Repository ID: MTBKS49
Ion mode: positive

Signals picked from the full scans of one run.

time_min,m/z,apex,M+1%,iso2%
6.26,342.264,2.2e2,-,-
6.27,720.315,4.9e2,51,-
6.29,677.290,2.3e2,45,-
6.32,397.043,2.6e2,21,50
6.32,525.198,2.0e2,-,-
6.33,690.308,1.6e3,44,12
6.33,514.258,2.0e2,37,-
6.33,631.281,5.6e2,41,15
6.35,693.283,3.5e2,40,12
6.40,545.225,4.4e2,33,-
6.60,115.965,3.9e2,-,-
6.76,674.314,5.2e2,38,11
6.89,273.075,4.1e2,20,-
7.10,163.039,3.6e2,14,-
7.12,615.287,2.4e2,37,-
7.48,220.168,5.1e2,-,-
7.48,277.239,3.0e2,23,-
7.48,221.176,2.5e2,21,-
8.20,477.229,2.0e3,36,43
8.30,234.098,4.7e2,16,-
8.36,111.018,3.6e2,-,-
8.61,220.170,2.6e2,-,-
9.04,288.289,5.6e2,-,-
9.08,481.669,2.8e2,55,-
9.49,316.286,2.5e2,24,-
9.71,622.283,2.7e2,-,-
9.72,621.278,3.4e2,-,-
9.94,318.302,3.2e2,-,-
9.96,111.019,4.1e2,-,-
10.05,337.237,2.3e2,-,-
10.08,253.217,2.5e2,21,-
10.41,476.281,3.8e2,-,-
10.46,518.329,9.0e2,30,-
10.87,100.508,5.1e2,-,-
10.87,111.019,4.2e2,-,-
10.99,456.680,4.8e2,64,-
11.20,478.298,2.9e2,-,-
11.23,521.349,2.4e2,-,-
11.26,520.345,7.1e2,-,-
11.86,454.297,4.3e2,27,-
11.92,496.342,1.7e3,31,7
12.24,505.173,2.4e2,-,-
12.25,242.958,2.5e2,-,-
12.25,522.361,2.4e2,-,-
12.26,447.253,5.7e2,-,-
12.30,335.258,1.1e3,28,-
12.30,503.175,5.2e2,30,-
12.39,149.025,2.9e2,12,-
12.63,429.243,3.6e2,-,-
13.28,656.289,2.5e2,-,-
13.30,655.284,3.5e2,-,-
13.38,657.298,3.8e2,-,-
13.45,673.293,2.1e2,-,-
13.45,639.288,5.8e2,46,-
13.60,607.262,4.3e2,40,13
13.99,671.300,2.5e2,51,-
14.05,279.232,5.4e2,26,-
14.11,263.238,2.3e2,-,-
14.14,431.257,7.0e2,-,-
14.16,505.190,5.0e2,-,-
14.16,507.187,2.4e2,32,-
14.17,449.269,6.1e2,29,-
14.17,617.424,4.7e2,-,-
14.18,600.422,7.2e2,45,13
14.18,616.417,4.1e2,-,-
14.19,599.417,5.9e2,-,-
14.19,633.421,5.0e2,-,-
14.20,615.412,3.7e2,-,-
14.20,897.537,3.0e2,55,-
14.21,337.272,1.5e3,30,-
14.22,634.425,2.3e2,-,-
14.36,655.283,7.9e2,-,-
14.38,656.288,3.5e2,-,-
14.42,653.268,3.6e2,58,-
14.52,638.277,2.3e2,-,-
14.55,637.273,5.2e2,-,-
14.55,799.469,2.3e2,-,-
14.56,256.264,2.4e2,23,-
14.61,617.425,3.1e2,-,-
14.64,600.423,2.3e2,-,-
14.65,599.417,3.6e2,-,-
14.65,616.418,2.6e2,-,-
14.65,615.411,2.4e2,-,-
14.69,263.418,3.6e2,-,-
14.71,743.444,3.0e2,49,-
14.71,222.185,2.4e2,16,-
14.72,262.228,2.5e3,50,-
14.72,221.176,4.8e2,-,-
14.72,263.631,4.2e2,-,-
14.72,277.244,3.3e2,-,-
14.73,220.167,1.0e3,-,-
14.73,263.740,7.4e2,-,-
14.73,262.953,7.3e2,17,-
14.73,263.084,6.2e2,-,-
14.73,264.080,5.4e2,51,-
14.73,261.246,4.4e2,-,-
14.73,264.740,2.1e2,-,-
14.74,263.252,2.0e3,-,-
14.74,262.639,7.1e2,-,-
14.74,264.264,5.0e2,-,-
